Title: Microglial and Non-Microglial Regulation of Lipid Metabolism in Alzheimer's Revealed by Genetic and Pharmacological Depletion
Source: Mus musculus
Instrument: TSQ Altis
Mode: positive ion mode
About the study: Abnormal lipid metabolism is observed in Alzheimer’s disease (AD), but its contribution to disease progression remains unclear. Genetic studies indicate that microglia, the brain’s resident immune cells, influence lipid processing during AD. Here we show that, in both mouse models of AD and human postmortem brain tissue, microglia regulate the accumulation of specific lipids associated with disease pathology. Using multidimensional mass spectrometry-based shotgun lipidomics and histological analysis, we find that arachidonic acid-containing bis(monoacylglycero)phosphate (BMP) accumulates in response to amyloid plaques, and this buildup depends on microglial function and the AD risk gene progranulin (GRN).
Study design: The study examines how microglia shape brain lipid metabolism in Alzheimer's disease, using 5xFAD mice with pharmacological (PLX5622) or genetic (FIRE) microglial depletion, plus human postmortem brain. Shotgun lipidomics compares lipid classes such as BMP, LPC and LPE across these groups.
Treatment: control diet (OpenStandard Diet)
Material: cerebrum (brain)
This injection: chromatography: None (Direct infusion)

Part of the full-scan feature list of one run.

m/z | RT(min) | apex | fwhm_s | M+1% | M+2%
895.8 | 0.85 | 1.9e5 | 18 | - | -
649.1 | 0.85 | 1.8e5 | 262 | - | -
598.1 | 0.85 | 1.6e5 | 11 | - | -
665.5 | 0.85 | 1.6e5 | 7 | - | -
592.1 | 0.85 | 1.4e5 | 12 | - | -
995.3 | 0.87 | 2.2e5 | 252 | - | -
946.2 | 0.87 | 2.2e5 | 273 | - | -
566.0 | 0.87 | 1.8e5 | 11 | - | -
973.4 | 0.87 | 1.8e5 | 9 | - | -
611.6 | 0.87 | 1.8e5 | 5 | - | -
614.4 | 0.87 | 1.7e5 | 6 | - | -
638.6 | 0.87 | 1.7e5 | 269 | - | -
657.0 | 0.87 | 1.7e5 | 263 | - | -
605.0 | 0.87 | 1.7e5 | 12 | - | -
607.3 | 0.87 | 1.5e5 | 14 | - | -
538.3 | 0.87 | 1.4e5 | 13 | - | -
567.8 | 0.87 | 1.3e5 | 21 | - | -
582.6 | 0.87 | 1.2e5 | 13 | - | -
622.0 | 0.89 | 1.9e5 | 6 | - | -
562.0 | 0.89 | 1.7e5 | 15 | - | -
591.3 | 0.89 | 1.5e5 | 12 | - | -
578.0 | 0.89 | 1.5e5 | 10 | - | -
625.1 | 0.89 | 1.4e5 | 9 | - | -
560.0 | 0.89 | 1.3e5 | 6 | - | -
518.3 | 0.89 | 1.0e5 | 7 | - | -
949.4 | 0.90 | 2.1e5 | 256 | - | -
981.7 | 0.90 | 2.1e5 | 283 | - | -
733.7 | 0.90 | 2.0e5 | 10 | - | -
668.7 | 0.90 | 2.0e5 | 9 | - | -
584.6 | 0.90 | 1.6e5 | 21 | - | -
511.3 | 0.90 | 1.5e5 | 21 | - | -
938.6 | 0.92 | 2.2e5 | 274 | - | -
628.1 | 0.92 | 1.8e5 | 253 | - | -
599.7 | 0.92 | 1.6e5 | 7 | - | -
968.0 | 0.94 | 2.1e5 | 284 | - | -
706.0 | 0.94 | 1.8e5 | 253 | - | -
578.8 | 0.94 | 1.7e5 | 11 | - | -
639.7 | 0.94 | 1.6e5 | 253 | - | -
688.7 | 0.95 | 2.1e5 | 293 | - | -
887.0 | 0.95 | 2.0e5 | 248 | - | -
945.7 | 0.95 | 1.9e5 | 257 | - | -
597.3 | 0.95 | 1.8e5 | 8 | - | -
627.1 | 0.95 | 1.6e5 | 6 | - | -
709.0 | 0.95 | 1.6e5 | 6 | - | -
903.2 | 0.95 | 1.6e5 | 6 | - | -
539.0 | 0.95 | 1.4e5 | 23 | - | -
522.0 | 0.95 | 1.0e5 | 5 | - | -
537.3 | 0.97 | 2.2e5 | 12 | - | -
853.2 | 0.97 | 2.1e5 | 249 | - | -
922.7 | 0.97 | 2.1e5 | 275 | - | -
996.3 | 0.97 | 2.1e5 | 257 | - | -
998.0 | 0.97 | 1.9e5 | 253 | - | -
982.3 | 0.99 | 2.1e5 | 278 | - | -
992.3 | 0.99 | 2.1e5 | 262 | - | -
655.8 | 0.99 | 1.9e5 | 256 | - | -
947.3 | 0.99 | 1.9e5 | 246 | - | -
559.4 | 0.99 | 1.5e5 | 8 | - | -
563.1 | 0.99 | 1.4e5 | 19 | - | -
944.1 | 1.00 | 2.1e5 | 255 | - | -
676.7 | 1.00 | 2.1e5 | 273 | - | -
624.8 | 1.00 | 1.9e5 | 253 | - | -
626.6 | 1.00 | 1.9e5 | 250 | - | -
600.7 | 1.00 | 1.6e5 | 248 | - | -
985.6 | 5.02 | 2.2e5 | 325 | - | -
615.0 | 5.02 | 2.0e5 | 252 | - | -
635.2 | 5.02 | 2.0e5 | 258 | - | -
619.9 | 5.02 | 1.9e5 | 283 | - | -
612.4 | 5.02 | 1.9e5 | 272 | - | -
665.2 | 5.02 | 1.6e5 | 279 | - | -
650.1 | 5.02 | 1.4e5 | 257 | - | -
639.3 | 5.04 | 2.2e5 | 255 | - | -
657.4 | 5.04 | 2.0e5 | 260 | - | -
852.3 | 5.04 | 2.0e5 | 247 | - | -
686.7 | 5.04 | 1.9e5 | 265 | - | -
890.0 | 5.04 | 1.8e5 | 257 | - | -
902.8 | 5.05 | 2.2e5 | 10 | - | -
668.4 | 5.05 | 2.1e5 | 285 | - | -
698.2 | 5.05 | 2.0e5 | 245 | - | -
638.4 | 5.05 | 2.0e5 | 17 | - | -
634.4 | 5.05 | 1.8e5 | 267 | - | -
670.2 | 5.05 | 1.8e5 | 251 | - | -
602.2 | 5.05 | 1.5e5 | 248 | - | -
613.4 | 5.06 | 2.0e5 | 272 | - | -
659.7 | 5.06 | 1.9e5 | 255 | - | -
993.2 | 5.06 | 1.9e5 | 10 | - | -
642.2 | 5.06 | 1.5e5 | 261 | - | -
648.0 | 5.08 | 2.1e5 | 6 | - | -
658.3 | 5.08 | 1.8e5 | 258 | - | -
690.4 | 5.08 | 1.6e5 | 14 | - | -
618.6 | 5.08 | 1.6e5 | 265 | - | -
903.3 | 5.09 | 2.0e5 | 19 | - | -
640.8 | 5.10 | 2.2e5 | 292 | - | -
744.9 | 5.10 | 2.0e5 | 9 | - | -
955.1 | 5.10 | 1.9e5 | 6 | - | -
626.0 | 5.10 | 1.6e5 | 13 | - | -
620.5 | 5.10 | 1.6e5 | 15 | - | -
715.2 | 5.12 | 2.2e5 | 14 | - | -
633.9 | 5.12 | 2.1e5 | 276 | - | -
614.0 | 5.12 | 2.1e5 | 271 | - | -
863.2 | 5.12 | 2.0e5 | 6 | - | -
938.1 | 5.13 | 2.1e5 | 280 | - | -
987.7 | 5.13 | 2.0e5 | 13 | - | -
846.0 | 5.13 | 1.9e5 | 7 | - | -
731.2 | 5.14 | 2.1e5 | 8 | - | -
953.8 | 5.14 | 2.1e5 | 12 | - | -
656.6 | 5.14 | 1.9e5 | 310 | - | -
950.8 | 5.14 | 1.9e5 | 250 | - | -
958.0 | 5.16 | 2.2e5 | 257 | - | -
627.6 | 5.16 | 2.1e5 | 25 | - | -
984.1 | 5.16 | 2.0e5 | 5 | - | -
952.1 | 5.16 | 1.9e5 | 50 | - | -
671.2 | 5.16 | 1.7e5 | 13 | - | -
677.6 | 5.17 | 2.1e5 | 9 | - | -
972.9 | 5.17 | 2.1e5 | 276 | - | -
967.1 | 5.17 | 1.9e5 | 37 | - | -
643.6 | 5.17 | 1.7e5 | 11 | - | -
718.2 | 5.18 | 2.2e5 | 6 | - | -
991.5 | 5.18 | 1.9e5 | 281 | - | -
610.3 | 5.18 | 1.7e5 | 274 | - | -
950.3 | 5.18 | 1.7e5 | 9 | - | -
605.0 | 5.18 | 1.5e5 | 254 | - | -
728.3 | 5.20 | 2.0e5 | 6 | - | -
934.8 | 5.20 | 1.9e5 | 19 | - | -
640.1 | 5.20 | 1.6e5 | 260 | - | -
625.2 | 5.21 | 2.0e5 | 8 | - | -
928.1 | 5.21 | 1.9e5 | 22 | - | -
920.0 | 5.21 | 1.9e5 | 16 | - | -
641.5 | 5.22 | 2.1e5 | 278 | - | -
605.3 | 5.22 | 2.1e5 | 12 | - | -
975.9 | 5.22 | 2.0e5 | 22 | - | -
964.0 | 5.22 | 2.0e5 | 271 | - | -
959.0 | 5.22 | 1.6e5 | 7 | - | -
618.9 | 5.24 | 2.2e5 | 12 | - | -
973.8 | 5.24 | 2.1e5 | 19 | 91 | -
979.4 | 5.24 | 1.9e5 | 10 | - | -
654.1 | 5.24 | 1.7e5 | 13 | - | -
621.5 | 5.25 | 2.1e5 | 34 | - | -
989.6 | 5.25 | 2.0e5 | 9 | - | -
718.4 | 5.25 | 2.0e5 | 7 | - | -
609.4 | 5.25 | 1.9e5 | 19 | - | -
988.6 | 5.25 | 1.9e5 | 17 | - | -
648.0 | 5.26 | 2.2e5 | 16 | - | -
976.9 | 5.26 | 1.9e5 | 267 | - | -
980.6 | 5.26 | 1.9e5 | 20 | - | -
979.8 | 5.26 | 1.8e5 | 20 | - | -
629.1 | 5.28 | 2.2e5 | 6 | - | -
987.2 | 5.28 | 2.0e5 | 36 | - | -
627.1 | 5.28 | 2.0e5 | 37 | - | -
982.8 | 5.28 | 2.0e5 | 41 | - | -
889.1 | 5.28 | 1.6e5 | 7 | - | -
961.9 | 5.29 | 2.2e5 | 38 | - | -
874.0 | 5.29 | 2.1e5 | 20 | - | -
943.9 | 5.29 | 2.1e5 | 14 | - | -
965.3 | 5.29 | 2.1e5 | 275 | - | -
873.2 | 5.29 | 1.9e5 | 8 | - | -
665.7 | 5.29 | 1.6e5 | 22 | - | -
923.2 | 5.30 | 2.1e5 | 7 | - | -
690.0 | 5.30 | 2.1e5 | 299 | - | -
907.8 | 5.30 | 2.0e5 | 31 | - | -
657.0 | 5.30 | 1.9e5 | 15 | - | -
657.8 | 5.30 | 1.7e5 | 12 | - | -
624.8 | 5.30 | 1.7e5 | 6 | - | -
861.9 | 5.32 | 2.2e5 | 10 | - | -
660.3 | 5.32 | 2.1e5 | 12 | - | -
611.0 | 5.32 | 2.0e5 | 289 | - | -
968.9 | 5.32 | 1.9e5 | 8 | - | -
714.6 | 5.32 | 1.9e5 | 30 | - | -
622.2 | 5.32 | 1.9e5 | 266 | - | -
677.9 | 5.33 | 2.0e5 | 290 | - | -
992.1 | 5.33 | 2.0e5 | 16 | - | -
639.6 | 5.33 | 1.8e5 | 10 | - | -
961.4 | 5.34 | 2.2e5 | 16 | - | -
951.2 | 5.34 | 2.0e5 | 14 | - | -
941.3 | 5.34 | 1.9e5 | 7 | - | -
919.6 | 5.34 | 1.8e5 | 8 | - | -
915.4 | 5.36 | 2.2e5 | 14 | - | -
890.6 | 5.36 | 2.2e5 | 21 | - | -
604.2 | 5.36 | 2.2e5 | 22 | - | -
671.5 | 5.36 | 2.2e5 | 10 | - | -
646.5 | 5.36 | 2.1e5 | 294 | - | -
918.7 | 5.36 | 2.0e5 | 6 | - | -
659.7 | 5.36 | 1.9e5 | 17 | - | -
628.5 | 5.36 | 1.8e5 | 33 | - | -
636.1 | 5.36 | 1.8e5 | 16 | - | -
606.3 | 5.36 | 1.6e5 | 20 | - | -
605.0 | 5.37 | 1.9e5 | 5 | - | -
630.0 | 5.37 | 1.9e5 | 6 | - | -
672.5 | 5.37 | 1.7e5 | 5 | - | -
983.8 | 5.38 | 2.2e5 | 13 | - | -
966.6 | 5.38 | 2.1e5 | 10 | - | -
642.7 | 5.38 | 1.7e5 | 26 | - | -
650.6 | 5.38 | 1.7e5 | 12 | - | -
925.3 | 5.40 | 2.2e5 | 22 | - | -
901.3 | 5.40 | 2.2e5 | 8 | - | -
880.4 | 5.40 | 2.1e5 | 8 | - | -
618.3 | 5.40 | 2.0e5 | 14 | - | -
702.4 | 5.40 | 1.9e5 | 33 | - | -
658.3 | 5.40 | 1.9e5 | 34 | - | -
645.0 | 5.40 | 1.8e5 | 39 | - | -
921.0 | 5.40 | 1.5e5 | 8 | - | -
939.3 | 5.41 | 2.2e5 | 18 | - | -
986.1 | 5.41 | 2.2e5 | 44 | - | -
942.9 | 5.41 | 2.1e5 | 7 | - | -
919.0 | 5.41 | 2.0e5 | 10 | - | -
940.7 | 5.41 | 2.0e5 | 7 | - | -
707.1 | 5.41 | 2.0e5 | 10 | - | -
661.4 | 5.41 | 1.9e5 | 9 | - | -
882.0 | 5.41 | 1.7e5 | 11 | - | -
885.2 | 5.42 | 2.2e5 | 30 | - | -
893.0 | 5.42 | 2.1e5 | 6 | - | -
998.4 | 5.42 | 2.1e5 | 23 | - | -
950.7 | 5.42 | 2.1e5 | 17 | - | -
689.4 | 5.42 | 2.0e5 | 289 | - | -
602.0 | 5.42 | 2.0e5 | 15 | - | -
605.5 | 5.42 | 1.9e5 | 37 | - | -
690.6 | 5.42 | 1.8e5 | 7 | - | -
604.4 | 5.42 | 1.8e5 | 10 | - | -
656.2 | 5.42 | 1.7e5 | 25 | - | -
867.0 | 5.44 | 2.2e5 | 17 | - | -
686.6 | 5.44 | 2.2e5 | 24 | - | -
961.6 | 5.44 | 2.1e5 | 44 | - | -
666.1 | 5.44 | 1.9e5 | 22 | - | -
875.2 | 5.44 | 1.9e5 | 7 | - | -
677.6 | 5.44 | 1.9e5 | 20 | - | -
666.6 | 5.44 | 1.8e5 | 12 | - | -
626.5 | 5.44 | 1.5e5 | 20 | - | -
983.4 | 5.45 | 2.0e5 | 31 | - | -
611.7 | 5.45 | 2.0e5 | 13 | - | -
635.2 | 5.45 | 1.9e5 | 5 | - | -
977.1 | 5.45 | 1.9e5 | 10 | - | -
919.9 | 5.45 | 1.7e5 | 6 | - | -
714.9 | 5.45 | 1.6e5 | 9 | - | -
990.8 | 5.46 | 1.9e5 | 18 | - | -
858.1 | 5.46 | 1.8e5 | 10 | - | -
658.8 | 5.46 | 1.8e5 | 32 | - | -
978.3 | 5.48 | 1.9e5 | 22 | - | -
993.3 | 5.48 | 1.8e5 | 7 | - | -
997.5 | 5.49 | 2.2e5 | 44 | - | -
972.7 | 5.49 | 2.1e5 | 18 | - | -
966.1 | 5.49 | 1.9e5 | 39 | - | -
920.3 | 5.49 | 1.8e5 | 10 | - | -
625.7 | 5.49 | 1.7e5 | 25 | - | -
628.0 | 5.49 | 1.7e5 | 27 | - | -
668.2 | 5.49 | 1.4e5 | 10 | - | -
897.1 | 5.50 | 2.1e5 | 8 | - | -
634.6 | 5.50 | 2.0e5 | 20 | - | -
926.4 | 5.50 | 2.0e5 | 10 | - | -
622.5 | 5.50 | 1.9e5 | 17 | - | -
660.6 | 5.50 | 1.9e5 | 25 | - | -
976.3 | 5.50 | 1.8e5 | 16 | - | -
940.4 | 5.50 | 1.7e5 | 4 | - | -
609.8 | 5.50 | 1.7e5 | 17 | - | -
943.3 | 5.52 | 2.1e5 | 32 | - | -
916.9 | 5.52 | 2.0e5 | 18 | - | -
935.2 | 5.52 | 2.0e5 | 10 | - | -
667.0 | 5.52 | 1.8e5 | 10 | - | -
985.8 | 5.52 | 1.7e5 | 12 | - | -
613.9 | 5.52 | 1.5e5 | 7 | - | -
906.9 | 5.53 | 2.2e5 | 7 | - | -
950.4 | 5.53 | 2.2e5 | 6 | - | -
946.0 | 5.53 | 2.1e5 | 10 | - | -
891.1 | 5.53 | 2.0e5 | 26 | - | -
605.1 | 5.53 | 2.0e5 | 6 | - | -
979.0 | 5.53 | 1.9e5 | 25 | 95 | -
995.3 | 5.53 | 1.8e5 | 7 | - | -
907.4 | 5.54 | 2.2e5 | 7 | - | -
880.0 | 5.54 | 2.1e5 | 32 | - | -
975.4 | 5.54 | 2.0e5 | 6 | - | -
955.0 | 5.54 | 1.9e5 | 11 | - | -
990.4 | 5.54 | 1.9e5 | 10 | - | -
962.9 | 5.56 | 2.1e5 | 7 | - | -
636.5 | 5.56 | 2.0e5 | 37 | - | -
613.0 | 5.57 | 2.2e5 | 16 | - | -
951.1 | 5.57 | 1.8e5 | 17 | - | -
602.3 | 5.57 | 1.7e5 | 26 | - | -
624.8 | 5.57 | 1.6e5 | 13 | - | -
676.9 | 5.58 | 2.2e5 | 15 | - | -
952.8 | 5.58 | 2.1e5 | 24 | - | -
706.3 | 5.58 | 2.1e5 | 28 | - | -
974.5 | 5.58 | 2.0e5 | 14 | - | -
903.3 | 5.58 | 2.0e5 | 16 | - | -
650.1 | 5.58 | 2.0e5 | 38 | - | -
624.0 | 5.58 | 1.9e5 | 7 | - | -
656.3 | 5.58 | 1.8e5 | 10 | - | -
607.7 | 5.58 | 1.8e5 | 16 | - | -
614.9 | 5.58 | 1.7e5 | 24 | - | -
939.1 | 5.58 | 1.6e5 | 8 | - | -
603.8 | 5.58 | 1.5e5 | 9 | - | -
606.7 | 5.60 | 1.9e5 | 13 | - | -
980.4 | 5.60 | 1.6e5 | 6 | - | -
729.5 | 5.60 | 1.6e5 | 6 | - | -
872.0 | 5.60 | 1.5e5 | 7 | - | -
648.2 | 5.61 | 2.0e5 | 9 | - | -
965.1 | 5.61 | 2.0e5 | 13 | - | -
950.8 | 5.61 | 2.0e5 | 5 | - | -
921.0 | 5.62 | 1.9e5 | 9 | - | -
701.7 | 5.62 | 1.8e5 | 6 | - | -
726.0 | 5.62 | 1.7e5 | 7 | - | -
650.5 | 5.62 | 1.6e5 | 6 | - | -
963.9 | 5.64 | 1.8e5 | 26 | - | -
630.0 | 5.64 | 1.7e5 | 6 | - | -
895.8 | 5.65 | 2.1e5 | 8 | - | -
719.6 | 5.65 | 2.0e5 | 29 | - | -
944.8 | 5.65 | 1.9e5 | 22 | - | -
655.8 | 5.65 | 1.5e5 | 14 | - | -
946.6 | 5.66 | 2.0e5 | 29 | - | -
887.0 | 5.66 | 2.0e5 | 5 | - | -
973.3 | 5.66 | 2.0e5 | 9 | - | -
996.0 | 5.66 | 1.4e5 | 4 | - | -
893.4 | 5.68 | 2.2e5 | 47 | - | -
866.1 | 5.68 | 2.2e5 | 56 | - | -
705.1 | 5.68 | 1.9e5 | 6 | - | -
618.4 | 5.68 | 1.7e5 | 15 | - | -
690.6 | 5.68 | 1.7e5 | 15 | - | -
949.5 | 5.69 | 2.2e5 | 6 | - | -
901.9 | 5.69 | 2.1e5 | 9 | - | -
655.3 | 5.69 | 1.9e5 | 12 | - | -
967.9 | 5.69 | 1.8e5 | 17 | - | -
613.5 | 5.70 | 2.2e5 | 18 | - | -
909.3 | 5.70 | 2.0e5 | 15 | - | -
689.8 | 5.70 | 2.0e5 | 7 | - | -
605.1 | 5.70 | 2.0e5 | 34 | - | -
668.1 | 5.70 | 1.2e5 | 8 | - | -
924.1 | 5.72 | 2.1e5 | 6 | - | -
989.3 | 5.72 | 2.0e5 | 35 | - | -
627.4 | 5.72 | 2.0e5 | 9 | - | -
687.0 | 5.72 | 1.9e5 | 15 | - | -
648.5 | 5.72 | 1.9e5 | 20 | - | -
714.6 | 5.72 | 1.9e5 | 34 | - | -
664.4 | 5.72 | 1.8e5 | 13 | - | -
614.4 | 5.72 | 1.8e5 | 34 | - | -
988.2 | 5.72 | 1.7e5 | 26 | - | -
720.6 | 5.73 | 2.2e5 | 13 | - | -
945.1 | 5.73 | 2.1e5 | 22 | - | -
994.6 | 5.73 | 2.0e5 | 37 | - | -
633.1 | 5.73 | 2.0e5 | 14 | - | -
974.2 | 5.73 | 1.9e5 | 18 | - | -
913.3 | 5.73 | 1.7e5 | 6 | - | -
971.5 | 5.73 | 1.7e5 | 5 | - | -
611.9 | 5.73 | 1.6e5 | 26 | - | -
977.0 | 5.74 | 2.1e5 | 10 | - | -
669.8 | 5.74 | 1.9e5 | 11 | - | -
625.3 | 5.74 | 1.8e5 | 6 | - | -
948.7 | 5.74 | 1.8e5 | 58 | - | -
958.2 | 5.74 | 1.7e5 | 12 | - | -
990.4 | 5.76 | 2.1e5 | 55 | - | -
662.5 | 5.76 | 2.0e5 | 33 | - | -
659.5 | 5.76 | 1.9e5 | 34 | - | -
964.9 | 5.77 | 2.2e5 | 20 | - | -
905.0 | 5.77 | 2.2e5 | 4 | - | -
714.0 | 5.77 | 2.1e5 | 6 | - | -
647.5 | 5.77 | 2.1e5 | 18 | - | -
994.1 | 5.77 | 2.0e5 | 7 | - | -
652.3 | 5.77 | 1.9e5 | 6 | - | -
715.0 | 5.77 | 1.9e5 | 25 | - | -
622.0 | 5.77 | 1.7e5 | 16 | - | -
628.1 | 5.77 | 1.7e5 | 15 | - | -
910.1 | 5.78 | 1.8e5 | 14 | - | -
678.7 | 5.78 | 1.7e5 | 6 | - | -
858.4 | 5.80 | 2.2e5 | 18 | - | -
857.0 | 5.80 | 2.2e5 | 3 | - | -
977.5 | 5.80 | 2.1e5 | 18 | - | -
998.7 | 5.80 | 2.1e5 | 42 | - | -
910.7 | 5.80 | 2.0e5 | 26 | - | -
935.2 | 5.80 | 2.0e5 | 13 | - | -
728.3 | 5.80 | 1.9e5 | 22 | - | -
880.9 | 5.80 | 1.9e5 | 13 | - | -
604.4 | 5.80 | 1.9e5 | 27 | - | -
912.2 | 5.80 | 1.8e5 | 6 | - | -
610.7 | 5.80 | 1.8e5 | 22 | - | -
640.4 | 5.80 | 1.6e5 | 54 | - | -
639.7 | 5.80 | 1.4e5 | 6 | - | -
919.3 | 5.81 | 2.1e5 | 14 | - | -
984.0 | 5.81 | 2.1e5 | 4 | - | -
705.8 | 5.81 | 1.9e5 | 10 | - | -
621.5 | 5.82 | 2.2e5 | 34 | - | -
954.3 | 5.82 | 1.7e5 | 15 | - | -
956.2 | 5.82 | 1.7e5 | 14 | - | -
713.2 | 5.82 | 1.6e5 | 23 | - | -
670.1 | 5.82 | 1.6e5 | 7 | - | -
688.7 | 5.84 | 2.1e5 | 5 | - | -
613.4 | 5.84 | 1.9e5 | 4 | - | -
632.3 | 5.84 | 1.9e5 | 16 | - | -
980.7 | 5.84 | 1.8e5 | 32 | - | -
619.8 | 5.84 | 1.8e5 | 14 | - | -
657.7 | 5.84 | 1.7e5 | 26 | - | -
975.3 | 5.85 | 2.0e5 | 15 | - | -
617.6 | 5.85 | 2.0e5 | 14 | - | -
620.7 | 5.85 | 1.9e5 | 14 | - | -
925.2 | 5.85 | 1.8e5 | 7 | - | -
866.9 | 5.85 | 1.6e5 | 10 | - | -
999.6 | 5.85 | 1.2e5 | 13 | - | -
718.3 | 5.86 | 2.2e5 | 30 | - | -
615.7 | 5.86 | 2.2e5 | 6 | - | -
927.1 | 5.86 | 1.9e5 | 9 | - | -
963.0 | 5.88 | 2.1e5 | 14 | - | -
628.6 | 5.88 | 2.0e5 | 41 | - | -
666.1 | 5.88 | 2.0e5 | 10 | - | -
893.0 | 5.88 | 2.0e5 | 9 | - | -
635.1 | 5.88 | 1.8e5 | 30 | - | -
